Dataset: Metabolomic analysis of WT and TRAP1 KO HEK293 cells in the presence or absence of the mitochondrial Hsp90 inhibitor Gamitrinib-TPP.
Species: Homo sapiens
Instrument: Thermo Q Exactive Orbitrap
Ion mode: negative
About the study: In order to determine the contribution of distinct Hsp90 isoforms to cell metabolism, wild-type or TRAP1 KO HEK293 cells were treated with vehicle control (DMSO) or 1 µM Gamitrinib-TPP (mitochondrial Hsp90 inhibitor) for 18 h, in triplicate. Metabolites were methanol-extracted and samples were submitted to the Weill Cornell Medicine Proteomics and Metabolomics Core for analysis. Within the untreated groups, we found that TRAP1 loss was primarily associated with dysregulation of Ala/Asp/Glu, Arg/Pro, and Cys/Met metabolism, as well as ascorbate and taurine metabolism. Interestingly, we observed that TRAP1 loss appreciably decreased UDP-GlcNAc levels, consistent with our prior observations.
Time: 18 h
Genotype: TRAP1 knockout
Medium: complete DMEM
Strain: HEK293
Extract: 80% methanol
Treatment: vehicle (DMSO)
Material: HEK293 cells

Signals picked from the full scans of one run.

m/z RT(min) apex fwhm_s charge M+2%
216.990 7.17 3.3e4 15 - -
317.148 7.19 1.4e5 10 1 -
285.089 7.19 3.8e4 9 - -
189.971 7.19 2.6e4 10 - -
133.050 7.21 5.0e4 11 - -
130.126 7.23 8.0e4 11 - -
130.095 7.23 4.8e4 7 - -
400.058 7.23 3.2e4 10 - -
119.039 7.23 3.2e4 248 - -
231.044 7.23 2.9e4 12 - -
228.064 7.25 9.2e4 15 - -
198.075 7.25 7.6e4 15 - -
318.055 7.25 6.1e4 9 - -
447.170 7.25 2.8e4 9 - -
283.164 7.27 2.5e5 11 1 -
226.075 7.27 2.4e5 14 - -
170.080 7.27 1.5e5 16 - -
141.011 7.27 8.3e4 33 - -
214.070 7.27 6.9e4 15 - -
158.119 7.27 4.5e4 14 - -
142.025 7.27 4.4e4 5 - -
219.087 7.27 3.3e4 14 - -
392.070 7.27 3.1e4 15 - -
280.078 7.27 2.6e4 12 - -
131.084 7.29 1.5e5 14 - -
249.055 7.29 6.7e4 12 - -
310.067 7.29 3.5e4 10 - -
453.183 7.29 3.4e4 10 - -
244.100 7.29 3.2e4 11 - -
202.109 7.29 2.8e4 11 - -
436.105 7.29 2.6e4 37 - -
124.004 7.31 1.1e5 43 - -
146.082 7.31 8.4e4 14 - -
365.167 7.31 4.3e4 9 - -
254.080 7.33 3.2e5 12 1 37
437.214 7.33 1.4e5 11 1 -
371.180 7.33 6.2e4 11 - -
464.113 7.33 6.0e4 14 - -
219.101 7.33 5.3e4 11 - -
130.128 7.33 5.1e4 12 - -
382.110 7.35 2.1e5 12 1 -
267.074 7.35 1.6e5 14 - -
276.062 7.35 6.6e4 12 - -
404.092 7.35 4.1e4 16 - -
303.081 7.35 4.0e4 14 - -
182.046 7.35 3.0e4 74 - -
184.098 7.37 5.6e4 16 - -
316.080 7.37 5.2e4 11 - -
322.088 7.37 4.7e4 12 - -
240.085 7.37 4.1e4 11 - -
459.196 7.37 3.8e4 9 - -
286.091 7.37 3.5e4 10 - -
111.020 7.39 2.9e5 79 - -
176.093 7.39 2.1e5 14 1 -
322.077 7.39 1.2e5 12 - -
398.084 7.39 5.0e4 11 - -
218.112 7.39 4.9e4 14 - -
218.118 7.39 3.6e4 11 - -
321.081 7.39 2.8e4 11 - -
135.045 7.42 1.1e5 183 - -
142.025 7.42 4.0e4 31 - -
128.072 7.42 4.0e4 58 - -
130.059 7.44 3.4e4 18 - -
207.078 7.44 2.8e4 15 - -
156.912 7.44 2.6e4 15 - -
212.054 7.50 5.7e4 14 - -
196.073 7.52 7.5e4 13 - -
352.105 7.52 2.9e4 96 - -
148.008 7.54 5.4e4 18 - -
148.015 7.54 3.6e4 43 - -
133.052 7.54 2.7e4 44 - -
147.066 7.56 5.5e4 19 - -
167.021 7.56 5.0e4 16 - -
162.042 7.56 3.5e4 16 - -
340.924 7.56 2.9e4 200 - -
228.018 7.56 2.8e4 317 - -
283.128 7.56 2.7e4 10 - -
130.127 7.58 7.0e4 13 - -
252.083 7.58 6.9e4 15 - -
310.068 7.58 2.8e4 17 - -
294.094 7.61 2.7e5 17 1 -
181.072 7.61 2.3e5 18 - -
376.097 7.61 1.1e5 15 - -
272.099 7.61 6.2e4 17 - -
354.102 7.61 4.3e4 17 - -
452.083 7.61 4.2e4 18 - -
365.167 7.61 3.9e4 11 - -
280.078 7.61 2.5e4 11 - -
283.164 7.63 3.0e5 14 1 -
188.046 7.63 2.3e5 19 1 29
215.065 7.63 1.8e5 19 - -
228.064 7.63 7.9e4 17 - -
288.077 7.63 6.1e4 15 - -
458.100 7.63 5.6e4 17 - -
168.014 7.63 4.9e4 16 - -
416.089 7.63 3.4e4 35 - -
169.051 7.63 2.7e4 180 - -
334.086 7.65 5.6e4 18 - -
236.992 7.65 4.5e4 60 - -
318.055 7.65 4.3e4 18 - -
400.058 7.65 3.4e4 18 - -
185.057 7.65 2.7e4 73 - -
190.072 7.67 1.6e5 13 - -
216.088 7.67 8.0e4 19 - -
121.051 7.67 7.3e4 15 - -
370.080 7.67 6.0e4 18 - -
130.095 7.67 5.8e4 9 - -
304.053 7.67 5.3e4 20 - -
144.067 7.69 1.6e5 18 - -
169.062 7.69 6.2e4 21 - -
534.085 7.69 2.6e4 18 - -
192.959 7.71 2.5e4 157 - -
172.062 7.73 8.8e4 16 - -
141.022 7.73 6.1e4 52 - -
231.045 7.73 5.9e4 16 - -
94.990 7.75 1.1e5 26 - -
141.023 7.78 8.2e4 215 - -
119.039 7.78 3.1e4 40 - -
196.029 7.80 2.7e5 14 - -
178.018 7.80 4.2e4 15 - -
141.011 7.82 8.0e4 79 - -
234.976 7.82 7.7e4 5 - -
365.032 7.82 3.8e4 18 - -
338.998 7.82 2.9e4 13 - -
232.979 7.84 2.6e5 79 - -
326.125 7.84 2.5e5 13 1 -
173.957 7.84 1.2e5 80 - -
238.994 7.84 3.9e4 64 - -
408.128 7.84 2.9e4 11 - -
202.109 7.84 2.6e4 17 - -
280.978 7.84 2.5e4 35 - -
314.928 7.84 2.4e4 37 - -
256.059 7.87 3.1e4 29 - -
128.005 7.87 3.0e4 261 - -
447.035 7.87 2.7e4 17 - -
174.955 7.89 9.5e4 75 - -
367.089 7.91 7.7e4 17 1 -
285.086 7.93 2.5e5 16 1 -
194.906 7.93 9.3e4 40 - -
299.070 7.93 3.3e4 16 - -
124.004 7.95 8.8e4 7 - -
307.068 7.95 5.0e4 17 - -
170.997 7.95 4.5e4 75 - -
389.071 7.95 3.1e4 16 - -
150.023 7.95 2.9e4 10 - -
301.060 7.95 2.9e4 14 - -
149.042 7.95 2.7e4 8 - -
225.064 7.95 2.5e4 13 - -
261.041 7.97 3.8e4 12 - -
374.143 7.97 3.8e4 13 - -
142.026 7.97 3.7e4 16 - -
242.065 7.97 3.5e4 17 - -
449.092 7.97 3.3e4 17 - -
215.033 7.97 2.7e4 23 - -
394.053 8.00 5.6e4 17 - -
219.078 8.00 5.1e4 17 - -
148.037 8.00 3.9e4 6 - -
374.116 8.00 3.6e4 10 - -
312.050 8.02 1.2e5 15 - -
188.036 8.02 1.1e5 18 - -
207.999 8.02 6.1e4 17 - -
216.031 8.02 3.7e4 18 - -
232.043 8.02 3.6e4 17 - -
336.011 8.02 2.6e4 13 - -
388.036 8.02 2.5e4 6 - -
470.038 8.02 2.5e4 10 - -
89.021 8.04 3.1e5 18 - -
149.043 8.04 5.3e4 10 - -
352.043 8.04 4.4e4 13 - -
315.096 8.04 4.2e4 10 - -
246.021 8.04 3.2e4 16 - -
215.129 8.04 3.2e4 10 - -
319.077 8.06 1.8e5 13 1 -
105.019 8.06 1.5e5 140 - -
322.009 8.06 8.3e4 13 - -
244.032 8.06 7.3e4 14 - -
192.034 8.06 6.2e4 12 - -
172.098 8.06 5.0e4 14 - -
232.026 8.06 4.5e4 17 - -
476.056 8.06 3.4e4 13 - -
155.010 8.06 3.2e4 74 - -
260.057 8.08 1.9e5 12 - -
187.049 8.08 1.6e5 6 - -
206.002 8.08 1.6e5 17 - -
124.004 8.08 1.0e5 17 - -
231.050 8.08 8.3e4 18 - -
142.026 8.08 3.9e4 6 - -
271.975 8.08 3.2e4 9 - -
270.039 8.08 3.0e4 17 - -
342.061 8.08 2.9e4 10 - -
276.992 8.08 2.8e4 14 - -
89.002 8.10 2.4e5 9 - -
233.021 8.10 2.0e5 19 - -
89.020 8.10 1.4e5 19 - -
211.020 8.10 9.2e4 21 - -
210.932 8.10 7.6e4 46 - -
71.014 8.10 7.3e4 19 - -
125.001 8.10 7.2e4 9 - -
148.980 8.10 5.9e4 17 - -
211.009 8.10 5.5e4 18 - -
241.031 8.10 5.1e4 17 - -
365.044 8.10 5.1e4 16 - -
325.065 8.10 2.5e4 13 - -
270.976 8.12 2.7e5 15 - -
208.935 8.12 1.9e5 47 - -
287.990 8.12 1.8e5 15 - -
179.056 8.12 1.8e5 12 - -
89.047 8.12 1.8e5 18 - -
247.014 8.12 1.6e5 18 - -
141.030 8.12 1.6e5 55 - -
221.012 8.12 1.6e5 12 - -
231.036 8.12 1.0e5 21 - -
135.045 8.12 1.0e5 27 - -
269.979 8.12 8.5e4 15 - -
289.986 8.12 6.3e4 17 - -
262.990 8.12 5.1e4 14 - -
290.983 8.12 3.9e4 12 - -
233.978 8.12 3.3e4 46 - -
389.038 8.12 2.4e4 6 - -
129.017 8.15 1.9e5 19 - -
217.012 8.15 8.5e4 13 - -
192.998 8.15 7.5e4 17 - -
185.012 8.15 7.1e4 18 - -
277.024 8.15 6.9e4 14 - -
283.041 8.17 1.3e5 16 - -
154.947 8.17 1.0e5 90 - -
133.031 8.17 8.8e4 22 - -
313.052 8.17 6.4e4 13 - -
261.047 8.17 5.4e4 14 - -
173.007 8.17 2.9e4 18 - -
395.055 8.17 2.7e4 12 - -
275.013 8.17 2.6e4 15 - -
132.035 8.17 2.6e4 15 - -
163.026 8.17 2.5e4 18 - -
192.002 8.17 2.5e4 12 - -
115.021 8.19 2.2e5 18 - -
146.983 8.19 1.5e5 18 - -
157.012 8.19 1.4e5 19 - -
125.001 8.19 8.6e4 5 - -
114.024 8.19 5.3e4 17 - -
293.023 8.19 3.7e4 12 - -
149.036 8.19 2.8e4 7 - -
187.001 8.21 1.0e5 19 - -
335.034 8.21 8.3e4 21 - -
359.027 8.21 5.3e4 16 - -
142.026 8.21 4.5e4 5 - -
343.050 8.21 3.7e4 14 - -
83.050 8.21 2.9e4 17 - -
492.990 8.21 2.7e4 21 - -
127.998 8.21 2.7e4 12 - -
174.002 8.23 2.6e5 13 - -
89.015 8.23 6.1e4 17 - -
89.032 8.23 4.8e4 13 - -
89.035 8.23 3.7e4 17 - -
352.946 8.23 3.0e4 20 - -
486.973 8.23 2.8e4 16 - -
146.046 8.25 1.8e5 17 - -
253.031 8.25 1.8e5 23 - -
328.984 8.25 1.0e5 27 - -
89.004 8.25 7.8e4 7 - -
329.017 8.25 7.1e4 13 - -
313.039 8.25 4.5e4 23 - -
403.000 8.25 3.8e4 29 - -
411.019 8.25 2.8e4 12 - -
96.988 8.25 2.7e4 99 - -
450.979 8.25 2.7e4 24 - -
306.027 8.25 2.6e4 25 - -
417.037 8.25 2.6e4 18 - -
184.062 8.25 2.5e4 10 - -
345.016 8.28 9.5e4 75 - -
262.955 8.28 8.1e4 30 - -
130.059 8.28 4.5e4 145 - -
395.042 8.28 2.4e4 9 - -
103.040 8.30 2.6e5 88 - -
222.937 8.30 2.9e4 21 - -
235.954 8.32 1.8e5 26 - -
101.981 8.32 9.1e4 18 - -
232.925 8.32 8.0e4 29 - -
368.977 8.32 4.6e4 27 - -
256.996 8.32 3.0e4 17 - -
270.942 8.32 2.7e4 21 - -
368.919 8.32 2.6e4 18 - -
384.951 8.32 2.4e4 20 - -
381.009 8.34 1.0e5 25 - -
146.082 8.34 6.1e4 16 - -
142.996 8.34 5.5e4 18 - -
469.029 8.34 5.1e4 52 - -
427.019 8.34 4.0e4 21 - -
338.999 8.34 2.6e4 20 - -
119.947 8.36 1.1e5 24 - -
463.012 8.36 6.6e4 22 - -
545.015 8.36 2.9e4 13 - -
421.002 8.36 2.9e4 16 - -
280.978 8.36 2.9e4 23 - -
426.961 8.36 2.8e4 25 - -
278.986 8.39 4.7e4 22 - -
447.035 8.39 3.9e4 22 - -
360.990 8.39 3.6e4 25 - -
148.970 8.39 3.1e4 18 - -
249.956 8.39 3.0e4 18 - -
305.023 8.41 2.6e5 77 - -
263.013 8.41 1.5e5 92 - -
387.026 8.41 1.4e5 70 - -
344.958 8.41 5.2e4 35 - -
336.964 8.41 4.0e4 22 - -
307.998 8.41 3.0e4 17 - -
145.971 8.41 2.8e4 18 - -
219.978 8.41 2.6e4 20 - -
246.981 8.43 2.2e5 210 - -
299.006 8.43 1.7e5 25 - -
283.029 8.43 1.1e5 21 1 -
410.987 8.43 5.6e4 29 - -
365.032 8.43 5.3e4 22 - -
225.995 8.43 4.4e4 22 - -
336.899 8.43 3.5e4 71 - -
141.062 8.43 2.5e4 12 - -
135.045 8.45 9.0e4 8 - -
174.992 8.45 7.9e4 29 - -
236.004 8.45 4.9e4 14 - -
236.992 8.45 3.9e4 18 - -
235.039 8.45 3.4e4 10 - -
140.973 8.45 2.5e4 188 - -
201.049 8.47 1.6e5 9 - -
141.011 8.47 8.2e4 36 - -
214.022 8.47 7.9e4 15 - -
174.030 8.47 5.8e4 10 - -
438.067 8.47 3.8e4 10 - -
255.133 8.47 3.7e4 8 - -
314.982 8.47 2.5e4 29 - -
320.997 8.50 4.6e4 33 - -
362.081 8.50 3.8e4 9 - -
422.089 8.50 2.4e4 5 - -
199.034 8.52 7.4e4 8 - -
152.029 8.52 5.1e4 23 - -
356.064 8.52 4.0e4 12 - -
214.049 8.52 3.4e4 13 - -
253.117 8.52 3.1e4 5 - -
184.059 8.52 2.8e4 14 - -
153.056 8.52 2.4e4 18 - -
196.059 8.54 2.9e5 19 1 -
280.078 8.54 9.8e4 13 - -
124.004 8.54 8.8e4 18 - -
278.062 8.54 7.8e4 14 - -
212.060 8.54 7.6e4 14 - -
117.069 8.54 5.0e4 14 - -
172.015 8.54 3.6e4 12 - -
116.039 8.54 3.0e4 19 - -
354.048 8.54 2.8e4 8 - -
436.051 8.54 2.4e4 8 - -
267.096 8.56 1.1e5 10 - -
265.081 8.58 1.0e5 20 - -
211.082 8.58 6.9e4 18 - -
152.002 8.58 6.1e4 18 - -
187.038 8.58 5.6e4 20 - -
274.061 8.58 4.8e4 10 - -
272.045 8.58 3.7e4 15 - -
214.057 8.58 3.1e4 9 - -
155.010 8.60 2.9e5 5 - -
128.031 8.60 2.8e5 5 - -
94.972 8.60 2.0e5 283 - -
128.027 8.60 1.2e5 11 - -
267.997 8.60 3.6e4 22 - -
115.007 8.60 2.9e4 28 - -
244.985 8.60 2.8e4 11 - -
217.083 8.62 1.7e5 14 1 -
116.075 8.62 8.6e4 16 - -
368.028 8.62 7.3e4 22 - -
116.077 8.62 4.2e4 14 - -
116.105 8.62 3.4e4 12 - -
278.026 8.62 3.1e4 20 - -
280.104 8.64 2.2e5 12 1 -
286.024 8.64 1.1e5 18 - -
191.031 8.64 4.8e4 12 - -
201.113 8.64 4.5e4 48 - -
488.043 8.64 3.6e4 7 - -
128.052 8.64 3.4e4 12 - -
256.068 8.64 2.9e4 12 - -
390.019 8.64 2.7e4 25 - -
187.991 8.66 1.2e5 22 - -
135.045 8.66 1.0e5 11 - -
355.046 8.66 6.5e4 11 - -
327.997 8.66 5.5e4 9 - -
227.961 8.66 4.8e4 14 - -
452.066 8.66 4.6e4 10 - -
732.142 8.66 4.0e4 7 - -
136.007 8.66 3.2e4 135 - -
323.023 8.66 3.1e4 13 - -
534.069 8.66 3.0e4 6 - -
228.018 8.66 3.0e4 6 - -
141.025 8.66 2.9e4 15 - -
168.078 8.66 2.6e4 18 - -
443.066 8.68 1.8e5 14 1 -
295.034 8.68 1.7e5 12 - -
141.030 8.68 1.6e5 52 - -
581.112 8.68 1.5e5 9 1 -
301.042 8.68 1.3e5 12 - -
446.058 8.68 9.0e4 10 - -
383.045 8.68 7.1e4 16 - -
337.019 8.68 6.3e4 14 - -
270.047 8.68 6.3e4 19 - -
